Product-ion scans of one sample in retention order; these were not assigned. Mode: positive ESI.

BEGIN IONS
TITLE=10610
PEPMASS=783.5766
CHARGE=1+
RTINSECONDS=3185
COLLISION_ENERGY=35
341.3392 15
361.3027 24
444.4214 12
449.2484 12
452.9368 7
457.2260 6
477.4612 22
498.4398 11
499.4355 9
502.3452 54
503.1846 100
503.8031 60
505.1576 17
518.7795 28
520.2823 26
520.9954 56
553.6298 72
554.3963 77
558.7027 58
563.2957 8
568.4147 34
587.3727 34
589.5473 11
590.3421 8
602.5814 17
609.1630 9
617.6253 7
622.4779 38
641.7243 14
656.4046 27
667.3913 29
693.4877 12
697.3561 15
765.2760 24
765.9058 6
771.5192 28
END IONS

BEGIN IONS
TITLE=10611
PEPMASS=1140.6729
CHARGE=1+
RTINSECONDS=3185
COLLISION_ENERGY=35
1010.5157 3
1011.5303 4
1053.6238 2
1054.6001 3
1081.5310 64
1082.5502 100
1083.5946 2
1112.5574 3
1121.6335 25
1122.5767 41
END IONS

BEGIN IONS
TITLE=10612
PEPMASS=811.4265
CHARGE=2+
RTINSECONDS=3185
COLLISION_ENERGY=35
308.1572 3
456.3518 2
538.3876 2
665.7231 2
666.4537 10
667.2443 2
680.2477 48
681.0498 14
722.7979 10
723.4898 5
727.6569 3
728.3193 5
736.7613 100
737.4426 36
788.3255 19
788.9509 8
793.7534 10
794.4897 3
802.4555 3
994.3936 2
995.4412 4
1065.4131 3
1066.4263 9
1164.5061 9
1165.5381 19
1166.5464 5
1221.6033 3
1222.5789 10
1223.4723 3
END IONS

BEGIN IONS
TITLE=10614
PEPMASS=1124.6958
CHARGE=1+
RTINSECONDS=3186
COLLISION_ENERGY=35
864.4453 2
995.6599 8
1038.6703 4
1065.7377 29
1066.5667 100
1067.6637 5
1096.7078 4
1105.7540 5
1106.6321 27
END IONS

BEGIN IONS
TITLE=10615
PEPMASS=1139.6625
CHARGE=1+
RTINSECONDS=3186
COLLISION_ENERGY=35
1010.5071 4
1053.6367 3
1081.5203 100
1082.6792 4
1111.6011 3
1121.5464 39
1122.6193 2
END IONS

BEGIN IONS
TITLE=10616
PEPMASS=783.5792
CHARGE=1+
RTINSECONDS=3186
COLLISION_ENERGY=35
287.2222 5
310.3244 28
319.0230 15
349.3152 25
444.4996 5
471.0683 14
501.2622 17
502.2579 76
503.3152 100
520.6492 60
521.6354 31
526.8741 9
545.5815 6
587.5797 12
589.3336 14
600.0966 9
624.4986 7
642.0530 11
719.9172 6
739.3116 28
748.6511 7
763.5621 56
765.4956 38
END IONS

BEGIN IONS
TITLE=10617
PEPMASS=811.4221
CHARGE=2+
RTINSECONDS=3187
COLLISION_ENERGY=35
308.2845 3
666.4114 17
680.2862 53
681.1154 11
722.8249 16
723.5912 6
728.1732 6
729.0560 2
736.7809 100
737.4680 31
788.4827 24
789.5052 2
793.6516 9
794.4856 3
802.0640 5
994.3906 3
995.5264 4
996.5411 2
1065.3472 3
1066.4254 8
1067.5209 3
1164.6833 9
1165.5559 18
1166.5793 6
1221.7788 4
1222.5543 8
1223.4858 2
END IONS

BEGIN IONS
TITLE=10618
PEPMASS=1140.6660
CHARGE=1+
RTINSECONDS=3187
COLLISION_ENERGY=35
1011.6578 5
1054.5344 3
1081.7449 48
1082.6130 100
1083.5011 2
1112.5671 3
1121.7081 17
1122.5817 42
END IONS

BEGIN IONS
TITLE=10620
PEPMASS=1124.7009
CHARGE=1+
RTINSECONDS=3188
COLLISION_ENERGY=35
864.5109 3
994.8064 3
995.6664 7
1038.6536 4
1066.0378 38
1066.6575 100
1067.6567 5
1096.5613 5
1106.5957 31
END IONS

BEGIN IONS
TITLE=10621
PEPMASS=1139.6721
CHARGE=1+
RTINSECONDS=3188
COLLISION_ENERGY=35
1010.4880 4
1053.6105 3
1081.5728 100
1082.5900 4
1111.6187 3
1121.5616 39
END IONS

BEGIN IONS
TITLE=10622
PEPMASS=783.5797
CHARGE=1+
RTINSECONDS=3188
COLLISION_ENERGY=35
411.3232 31
443.1961 23
469.3259 8
500.3342 15
502.6581 100
503.5671 44
520.4924 34
521.3528 43
564.3427 15
574.2415 16
603.2620 16
612.5797 26
621.3615 9
631.1592 5
642.1675 37
643.3466 42
671.3069 15
686.6531 34
724.1058 14
733.3832 19
742.3043 22
746.7791 34
763.4767 29
765.5612 13
END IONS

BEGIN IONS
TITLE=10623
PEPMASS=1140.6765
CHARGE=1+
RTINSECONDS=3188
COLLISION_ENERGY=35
1010.5078 2
1011.5531 3
1054.6273 3
1081.5103 37
1082.5181 100
1083.4214 3
1112.7266 2
1121.5381 12
1122.5658 41
END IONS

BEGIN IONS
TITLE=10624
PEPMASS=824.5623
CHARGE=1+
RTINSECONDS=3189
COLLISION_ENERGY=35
335.4087 19
349.4333 8
371.2833 8
435.3615 10
487.4837 8
505.6015 10
507.3267 9
510.4684 11
529.2605 53
547.5148 19
553.5206 95
554.8146 70
559.5178 15
566.3506 9
583.5502 10
584.5571 8
588.8707 12
609.4711 32
611.5493 100
612.2634 8
613.7033 12
630.8844 12
637.3909 10
658.4863 8
683.4285 28
701.4007 9
723.3214 12
736.3064 11
750.5834 8
755.6110 15
778.7641 21
783.3734 8
789.5309 12
801.2106 23
806.4664 35
808.2216 10
END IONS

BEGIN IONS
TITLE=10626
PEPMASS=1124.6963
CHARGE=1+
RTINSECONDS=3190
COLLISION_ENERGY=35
994.7268 2
995.6228 8
1038.6174 3
1065.8494 19
1066.6252 100
1067.5579 4
1096.5919 4
1105.9309 3
1106.5940 25
END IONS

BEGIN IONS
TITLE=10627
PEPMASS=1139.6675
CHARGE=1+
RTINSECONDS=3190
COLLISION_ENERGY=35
1010.4723 4
1053.5225 2
1081.5233 100
1082.6412 5
1111.5863 3
1121.5823 38
END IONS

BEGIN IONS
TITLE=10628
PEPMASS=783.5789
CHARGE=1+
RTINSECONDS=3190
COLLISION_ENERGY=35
303.1830 26
319.0651 14
348.7879 6
395.3162 11
401.4233 28
427.3480 23
444.8245 24
462.1022 27
470.4066 14
490.5587 43
499.1547 25
502.4932 100
503.4213 59
519.5625 35
521.2688 79
525.0848 10
527.3388 15
549.3840 87
551.3742 32
576.5599 38
580.3248 40
583.2344 74
600.3981 29
627.4442 6
642.3770 29
645.4759 19
652.3923 23
667.0352 32
679.3339 26
685.4787 59
701.4554 24
708.8989 37
737.1235 11
738.4711 19
763.2087 20
765.3607 43
END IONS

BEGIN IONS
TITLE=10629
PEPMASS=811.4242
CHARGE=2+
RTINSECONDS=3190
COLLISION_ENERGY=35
666.3743 9
667.1142 3
680.2409 42
680.9899 11
722.7953 8
723.4584 4
728.0997 6
736.9379 100
737.9022 5
788.5571 19
793.6447 9
794.4693 3
802.0359 2
994.4146 2
995.4411 2
1065.4615 4
1066.4568 6
1164.3914 7
1165.4637 15
1166.5056 5
1221.4292 3
1222.4476 6
1223.5513 3
END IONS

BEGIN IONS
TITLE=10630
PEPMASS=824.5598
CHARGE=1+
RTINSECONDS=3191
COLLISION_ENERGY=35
335.1095 33
349.1965 21
405.2493 11
423.5152 9
435.7577 8
473.5782 19
483.1930 10
488.8123 11
492.4601 15
510.4443 13
529.3670 39
539.8870 10
547.9501 25
554.5744 23
558.7009 10
561.1988 10
576.2863 11
609.2860 16
611.5493 100
613.5428 30
642.9225 9
673.2813 20
679.0444 19
680.5937 8
692.7383 26
704.8495 19
719.3225 12
755.5078 11
756.3617 24
760.1657 12
765.6213 19
781.3266 8
788.7366 17
806.4674 15
807.2066 8
810.7573 26
END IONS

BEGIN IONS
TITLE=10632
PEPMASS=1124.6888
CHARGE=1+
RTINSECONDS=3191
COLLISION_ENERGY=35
864.4927 2
994.5421 4
995.5853 8
1038.6968 3
1065.5581 51
1066.5753 100
1067.5929 4
1096.6982 4
1105.5752 11
1106.5890 24
END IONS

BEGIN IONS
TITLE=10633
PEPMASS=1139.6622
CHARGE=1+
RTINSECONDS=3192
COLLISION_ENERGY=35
1010.4846 5
1053.5339 3
1081.5245 100
1082.5935 5
1111.5895 2
1121.5399 33
1122.6489 2
END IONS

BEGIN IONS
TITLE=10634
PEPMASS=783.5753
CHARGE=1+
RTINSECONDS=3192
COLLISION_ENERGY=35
247.0487 6
310.1826 39
312.2251 15
376.1774 10
481.1857 11
492.2244 18
497.0577 20
499.7444 27
502.4269 100
503.2955 73
504.4684 24
519.0632 19
520.2527 61
521.3900 21
524.1082 38
539.5358 20
562.4378 14
574.0974 20
576.6513 7
589.6680 40
590.4926 27
591.2173 26
605.9886 10
611.0974 16
613.1930 6
615.3226 48
643.0286 48
666.0540 63
668.1033 6
727.5852 40
734.2040 21
741.6406 35
750.9355 22
757.1315 25
760.0207 51
765.7510 31
END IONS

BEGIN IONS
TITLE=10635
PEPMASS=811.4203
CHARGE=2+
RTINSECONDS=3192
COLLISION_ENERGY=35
309.2149 2
666.1500 12
666.8527 9
679.8267 10
680.4702 53
681.6491 3
723.0058 15
728.1297 6
736.7466 100
737.3982 40
738.0541 2
788.3362 15
789.0568 9
793.5630 8
794.4608 3
802.1226 4
995.3981 3
1065.6643 5
1066.5065 9
1164.5405 9
1165.5457 20
1166.6007 5
1221.4734 3
1222.5510 7
END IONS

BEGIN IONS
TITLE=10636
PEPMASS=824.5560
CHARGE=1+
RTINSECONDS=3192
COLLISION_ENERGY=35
299.6956 10
335.1812 34
394.8939 11
405.3710 11
487.2399 10
504.4430 13
515.5473 13
529.4473 59
549.8915 13
554.1833 52
554.8091 14
555.8755 13
556.7580 10
561.3625 15
569.4099 12
576.6373 15
601.2371 11
609.2398 23
611.4227 100
612.1935 11
618.3825 15
659.7292 11
660.5898 13
675.7941 10
683.4350 10
684.6276 15
689.1000 12
695.4196 11
754.8021 16
765.1627 20
771.3972 15
773.2729 19
797.7608 11
799.0081 25
810.8845 18
815.3517 18
END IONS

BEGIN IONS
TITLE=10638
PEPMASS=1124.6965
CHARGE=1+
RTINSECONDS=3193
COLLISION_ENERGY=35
995.6874 6
1038.5990 4
1066.5190 100
1067.5354 5
1096.6904 4
1106.5588 24
END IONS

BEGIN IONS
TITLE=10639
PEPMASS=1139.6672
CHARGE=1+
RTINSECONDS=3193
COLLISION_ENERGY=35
1010.5585 4
1053.5217 2
1081.5485 100
1082.6169 4
1111.6128 3
1121.5698 37
END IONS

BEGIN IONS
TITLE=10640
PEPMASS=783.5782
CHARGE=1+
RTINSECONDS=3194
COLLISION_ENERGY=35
319.0930 13
349.1670 11
423.1234 18
425.6815 25
447.7010 16
489.2792 27
499.5382 52
502.2974 100
503.2321 78
504.2840 17
511.5270 34
519.3748 26
520.1111 12
521.4662 32
525.6435 16
551.2036 17
553.3669 9
554.5783 72
558.6830 70
569.2040 9
577.5638 8
583.7597 25
589.0783 24
600.6061 10
603.5396 15
625.7366 39
642.6844 20
653.6182 16
670.4900 12
696.5775 31
701.3710 11
720.1235 30
724.5225 20
737.3281 20
763.4722 18
774.6039 13
END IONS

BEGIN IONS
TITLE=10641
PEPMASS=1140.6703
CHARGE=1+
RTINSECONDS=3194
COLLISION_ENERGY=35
1010.6139 4
1011.5699 4
1054.7017 3
1081.6108 68
1082.5647 100
1112.5869 4
1121.7192 22
1122.6158 38
END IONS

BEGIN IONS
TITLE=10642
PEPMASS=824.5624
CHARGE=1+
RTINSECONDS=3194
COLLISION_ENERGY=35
331.1686 13
335.2515 37
339.1087 13
353.2611 17
411.1071 17
413.1535 26
441.5080 20
529.2401 64
548.0439 43
549.2231 13
553.4346 68
554.2674 54
559.5680 53
572.5557 13
575.4944 14
580.7117 17
609.4276 39
611.4205 100
647.0639 27
669.0916 20
673.3068 39
683.6006 32
701.8138 17
708.5909 16
717.4362 12
726.1047 24
738.0032 48
746.4810 13
765.1150 22
771.3383 18
781.4000 43
801.8345 22
806.1994 64
806.9359 13
810.5540 64
811.5682 11
END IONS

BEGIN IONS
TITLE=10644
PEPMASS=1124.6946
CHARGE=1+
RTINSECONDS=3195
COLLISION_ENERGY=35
995.5625 6
1038.6169 3
1066.5486 100
1067.6030 3
1096.5964 4
1106.5610 24
END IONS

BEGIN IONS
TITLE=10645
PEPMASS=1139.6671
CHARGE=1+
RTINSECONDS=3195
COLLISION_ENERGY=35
1010.5127 3
1053.6586 3
1081.5101 100
1082.5204 7
1111.6338 3
1121.5742 35
END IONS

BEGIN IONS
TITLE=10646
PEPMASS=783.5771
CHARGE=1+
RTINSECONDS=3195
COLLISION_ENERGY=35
250.7493 9
449.4677 31
456.5254 42
485.3875 39
502.3359 35
503.3248 94
519.9008 85
521.0872 20
554.1133 100
558.8751 72
574.0068 28
587.3576 7
588.8858 16
600.2606 19
611.2083 21
620.3130 31
627.4078 18
642.3581 40
673.9130 44
681.0368 7
695.3918 6
716.0784 5
720.4355 7
739.5844 50
758.7948 24
763.3574 59
764.1096 32
781.6282 21
END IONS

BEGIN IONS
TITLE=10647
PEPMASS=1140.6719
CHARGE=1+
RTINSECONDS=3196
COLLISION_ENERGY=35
1010.5308 3
1011.4919 4
1054.6681 3
1081.5291 73
1082.5424 100
1083.6042 3
1112.5778 4
1121.6335 26
1122.5812 41
END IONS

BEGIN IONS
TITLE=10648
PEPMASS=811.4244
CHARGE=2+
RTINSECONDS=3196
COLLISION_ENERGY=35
308.2993 4
439.0746 2
456.1388 3
538.1957 2
666.2071 13
666.9883 2
679.7651 9
680.4695 57
681.5514 3
722.7481 11
723.4702 5
728.3481 7
736.7281 100
737.4390 40
788.5619 28
793.5913 15
794.4233 3
802.3275 5
994.4382 3
995.4485 3
1065.3162 4
1066.4752 8
1067.5651 2
1164.5565 9
1165.5018 24
1166.5120 7
1221.6030 3
1222.5730 7
1223.5823 3
END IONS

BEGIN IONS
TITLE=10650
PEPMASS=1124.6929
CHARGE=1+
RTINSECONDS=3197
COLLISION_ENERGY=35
995.6176 7
1038.4509 4
1066.5240 100
1067.5745 4
1096.6035 3
1106.5510 25
END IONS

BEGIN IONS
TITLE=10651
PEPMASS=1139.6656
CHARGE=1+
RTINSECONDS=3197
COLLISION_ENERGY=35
914.5040 2
1010.5874 4
1053.4751 3
1081.5635 100
1082.5649 4
1111.5936 3
1121.5876 36
1122.6852 2
END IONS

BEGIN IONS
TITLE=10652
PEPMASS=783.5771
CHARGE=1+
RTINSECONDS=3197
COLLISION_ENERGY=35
344.2524 5
355.2056 6
366.1539 34
371.3018 20
425.4626 28
499.4882 31
502.4946 70
503.4080 84
505.7023 7
520.6051 55
521.2764 78
523.5314 11
535.3229 22
545.1788 35
553.3217 100
554.3440 16
558.8441 68
563.5118 16
572.6578 9
574.5016 12
600.5754 9
603.6666 13
625.2885 12
640.3343 17
652.4029 19
670.4665 15
671.4611 15
683.7510 15
708.0229 10
723.3934 9
737.1832 64
740.3530 33
749.5894 10
763.8893 28
765.5402 40
END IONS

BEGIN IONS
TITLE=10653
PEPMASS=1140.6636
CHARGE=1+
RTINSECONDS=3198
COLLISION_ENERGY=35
1010.5878 2
1011.5865 5
1054.6200 3
1081.5892 67
1082.5967 100
1111.6489 2
1112.7212 3
1121.6431 22
1122.5833 39
END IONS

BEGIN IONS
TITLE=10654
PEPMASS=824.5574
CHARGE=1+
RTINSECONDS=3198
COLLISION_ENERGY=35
347.3586 14
349.4238 11
359.0253 19
387.4063 16
435.2250 11
448.9966 18
487.4629 9
489.3024 12
493.3004 13
518.3104 10
525.5348 9
529.3162 34
546.2402 20
563.6686 12
573.0577 10
609.4316 27
611.6585 100
658.4594 15
683.3942 48
686.6487 20
691.1776 9
701.7244 19
702.9568 10
720.7241 16
725.6567 14
737.1403 14
742.3047 10
750.5831 19
765.2400 14
773.3017 38
780.4783 15
781.3275 32
788.5020 21
806.5172 14
807.3819 10
810.8807 47
END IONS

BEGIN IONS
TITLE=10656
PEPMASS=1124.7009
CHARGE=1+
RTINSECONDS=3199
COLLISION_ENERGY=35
994.9912 3
995.6199 5
1038.6550 3
1065.6362 9
1066.6277 100
1067.6117 6
1096.5691 4
1106.5969 25
END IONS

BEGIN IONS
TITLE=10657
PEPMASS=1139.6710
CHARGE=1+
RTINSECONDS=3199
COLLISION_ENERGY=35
1010.4485 5
1053.5175 2
1081.5172 100
1082.6346 4
1111.6066 3
1121.5869 39
END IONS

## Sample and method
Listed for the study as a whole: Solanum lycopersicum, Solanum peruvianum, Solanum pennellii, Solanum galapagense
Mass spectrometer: LTQ-FT (Thermo Fisher Scientific)
Run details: cultivar: LA1777; tissue: fruit; organism: Solanum habrochaites
Study: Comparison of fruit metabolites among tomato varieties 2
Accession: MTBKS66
